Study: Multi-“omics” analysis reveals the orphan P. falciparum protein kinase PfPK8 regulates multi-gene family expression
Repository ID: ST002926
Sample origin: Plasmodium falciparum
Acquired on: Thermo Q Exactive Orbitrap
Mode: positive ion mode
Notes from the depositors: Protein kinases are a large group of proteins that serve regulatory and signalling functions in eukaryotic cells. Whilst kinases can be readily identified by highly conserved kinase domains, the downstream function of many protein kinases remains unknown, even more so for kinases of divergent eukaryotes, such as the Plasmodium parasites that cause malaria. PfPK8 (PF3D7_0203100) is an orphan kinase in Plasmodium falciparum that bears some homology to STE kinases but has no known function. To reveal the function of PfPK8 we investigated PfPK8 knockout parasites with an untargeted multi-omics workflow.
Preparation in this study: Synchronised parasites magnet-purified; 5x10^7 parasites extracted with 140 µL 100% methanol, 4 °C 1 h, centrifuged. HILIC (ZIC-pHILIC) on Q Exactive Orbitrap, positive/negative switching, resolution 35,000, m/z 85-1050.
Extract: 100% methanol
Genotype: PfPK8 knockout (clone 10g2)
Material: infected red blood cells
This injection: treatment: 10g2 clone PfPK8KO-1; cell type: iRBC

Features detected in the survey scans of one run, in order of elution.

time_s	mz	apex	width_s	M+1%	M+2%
760	163.071	1.9e5	15	-	-
760	555.056	1.8e5	10	-	-
760	872.075	1.7e5	19	-	-
760	272.197	1.4e5	10	-	-
760	1190.093	1.2e5	13	-	-
761	116.105	2.6e5	14	-	-
761	497.059	2.4e5	20	-	-
761	336.053	1.7e5	15	-	-
761	982.075	1.5e5	4	-	-
761	203.139	1.4e5	4	-	-
761	462.350	1.3e5	11	-	-
761	342.044	1.2e5	14	-	-
762	323.064	9.6e5	12	16	-
762	116.057	5.8e5	9	-	-
762	714.066	5.1e5	21	-	-
762	116.039	3.4e5	13	-	-
762	553.059	2.9e5	19	-	-
762	1194.088	2.2e5	14	43	-
762	356.755	1.2e5	8	-	-
762	285.047	1.2e5	5	-	-
763	203.103	8.1e5	16	-	-
763	552.059	3.3e5	17	-	-
763	554.056	2.4e5	24	-	-
763	873.074	2.4e5	17	-	-
763	876.069	1.5e5	15	-	-
763	333.063	1.2e5	11	-	-
764	231.134	7.5e5	8	7	-
764	117.068	4.0e5	9	-	-
764	227.677	2.9e5	34	-	-
764	874.071	2.5e5	19	-	-
765	224.128	3.6e5	88	-	-
765	194.118	3.1e5	76	-	-
765	345.046	2.1e5	10	-	-
765	710.071	1.9e5	18	-	-
765	669.180	1.7e5	10	-	-
766	322.107	4.2e5	14	-	-
766	277.731	1.5e5	9	-	-
766	351.250	1.3e5	6	-	-
766	278.107	1.2e5	8	-	-
767	116.082	1.1e6	8	-	-
767	116.084	6.9e5	9	-	-
767	101.060	1.3e5	12	-	-
768	262.129	7.2e5	15	17	-
768	172.133	3.4e5	13	-	-
768	116.086	3.4e5	8	-	-
768	275.135	1.5e5	11	-	-
768	202.217	1.3e5	12	-	-
768	97.065	1.2e5	14	-	-
769	231.098	1.2e6	60	-	-
769	178.071	7.7e5	11	5	-
769	277.103	7.6e5	23	-	-
769	247.092	7.5e5	13	-	-
769	360.140	5.8e5	11	-	-
769	134.045	1.8e5	16	-	-
769	297.145	1.5e5	11	-	-
769	362.157	1.5e5	7	-	-
769	307.212	1.4e5	7	-	-
769	347.249	1.3e5	5	-	-
769	348.752	1.2e5	5	-	-
769	352.117	1.2e5	11	-	-
770	274.092	5.3e5	11	14	-
770	292.103	2.5e5	10	-	-
770	110.072	2.2e5	12	-	-
770	493.213	2.0e5	10	-	-
770	342.129	1.9e5	11	-	-
770	147.065	1.8e5	18	-	-
770	265.085	1.8e5	11	-	-
770	182.109	1.6e5	5	-	-
770	212.078	1.5e5	17	-	-
770	419.315	1.2e5	6	-	-
771	182.099	6.7e5	7	22	-
771	182.068	4.0e5	13	-	-
771	182.058	3.0e5	4	-	-
771	327.172	2.4e5	4	-	-
771	453.412	1.6e5	7	-	-
771	242.019	1.5e5	13	-	-
773	349.117	1.0e6	21	-	-
773	123.044	6.3e5	14	-	-
773	395.177	4.6e5	10	-	-
773	189.123	4.3e5	11	-	-
773	416.106	3.2e5	10	-	-
773	253.079	2.3e5	30	-	-
773	204.098	2.2e5	15	-	-
773	100.112	2.0e5	13	-	-
773	458.177	1.3e5	10	-	-
773	786.599	1.2e5	8	-	-
774	220.037	8.1e5	12	20	7
774	400.133	7.3e5	10	17	-
774	559.224	6.6e5	8	31	-
774	147.044	4.7e5	14	-	-
774	331.756	3.7e5	174	34	-
774	473.176	3.5e5	7	-	-
774	339.252	2.9e5	34	43	-
774	393.169	1.9e5	13	-	-
774	358.234	1.7e5	5	-	-
774	213.160	1.7e5	20	-	-
774	526.874	1.2e5	16	-	-
775	374.239	1.3e6	14	16	-
775	340.216	5.3e5	15	-	-
775	375.222	4.7e5	12	22	-
775	226.045	3.5e5	14	-	-
775	385.137	3.4e5	12	25	-
775	119.049	3.0e5	15	-	-
775	212.074	2.8e5	8	-	-
775	314.085	2.2e5	10	-	-
775	453.276	2.0e5	7	-	-
775	433.167	2.0e5	14	-	-
775	143.070	1.9e5	8	-	-
775	129.055	1.7e5	5	-	-
775	428.166	1.6e5	7	-	-
775	161.081	1.5e5	15	-	-
775	88.076	1.4e5	11	-	-
775	221.175	1.3e5	4	-	-
776	300.203	2.9e5	20	-	-
776	232.154	1.8e5	52	-	-
776	247.129	1.8e5	18	-	-
776	350.120	1.6e5	10	-	-
778	182.060	3.8e5	4	-	-
778	358.161	2.6e5	11	-	-
779	199.069	4.7e5	15	-	-
779	340.303	3.9e5	9	48	-
779	234.077	3.8e5	37	-	-
779	136.043	2.6e5	15	-	-
779	340.204	2.5e5	5	-	-
779	686.097	1.3e5	33	-	-
779	212.069	1.3e5	9	-	-
779	414.162	3.2e5	13	25	-
779	474.101	3.0e5	12	-	-
780	177.087	8.0e5	15	-	-
780	357.213	2.5e5	13	-	-
780	159.076	2.3e5	16	-	-
780	390.213	1.7e5	11	-	-
780	215.043	1.6e5	13	-	-
781	256.081	1.1e6	11	11	-
781	440.262	4.7e5	21	21	-
781	476.271	1.8e5	11	-	-
781	124.039	1.4e5	13	-	-
781	455.178	1.4e5	10	-	-
782	229.155	2.0e5	36	-	-
783	193.082	1.4e5	16	-	-
783	322.187	1.2e5	17	-	-
784	320.091	8.0e5	17	13	-
784	252.096	3.1e5	14	-	-
784	434.207	1.9e5	15	-	-
784	221.136	1.4e5	15	-	-
785	230.137	4.7e5	21	-	-
785	358.047	1.4e5	16	-	-
785	339.753	1.2e5	22	-	-
786	453.411	1.7e5	40	-	-
787	666.131	2.6e5	13	-	-
788	441.201	2.8e5	14	-	-
788	313.114	2.7e5	13	-	-
788	342.073	2.6e5	16	-	-
788	268.069	1.3e5	11	-	-
789	270.120	1.2e6	15	11	-
789	489.267	8.6e5	14	-	-
789	648.121	4.9e5	12	-	-
789	220.635	4.5e5	22	-	-
789	217.069	1.4e5	28	-	-
789	308.077	1.3e5	13	-	-
789	366.132	1.3e5	9	-	-
790	296.085	2.5e5	14	-	-
790	349.766	1.5e5	21	-	-
791	130.966	2.9e5	12	-	-
791	526.874	1.3e5	13	-	-
791	163.075	1.2e5	12	-	-
792	664.116	8.5e5	40	30	-
792	162.112	7.9e5	11	-	-
792	513.126	6.5e5	11	18	-
792	324.564	4.5e5	9	24	-
792	332.562	4.5e5	28	29	-
792	257.067	4.4e5	9	16	-
792	129.102	3.3e5	14	-	-
792	348.774	3.0e5	16	-	-
792	235.689	2.9e5	49	-	-
792	378.212	1.7e5	37	-	-
792	212.078	1.7e5	16	-	-
792	351.250	1.6e5	7	-	-
792	216.179	1.3e5	28	-	-
792	334.186	1.3e5	31	-	-
792	233.077	1.2e5	18	-	-
793	200.176	1.3e6	14	10	-
793	144.982	8.6e5	113	-	-
793	472.251	4.8e5	10	22	-
793	245.186	3.5e5	44	-	-
793	322.107	1.5e5	23	-	-
793	503.282	1.3e5	11	-	-
793	649.123	1.2e5	12	-	-
794	285.070	1.2e5	25	-	-
794	229.093	1.1e5	7	-	-
795	518.246	3.5e5	14	30	-
795	512.282	1.6e5	10	-	-
795	550.236	1.5e5	13	-	-
797	340.203	2.3e5	14	-	-
797	540.228	1.6e5	11	-	-
797	212.067	1.2e5	11	-	-
799	160.133	5.9e5	13	6	-
799	495.102	1.7e5	32	-	-
799	146.118	6.3e5	14	-	-
799	860.857	1.3e5	13	75	-
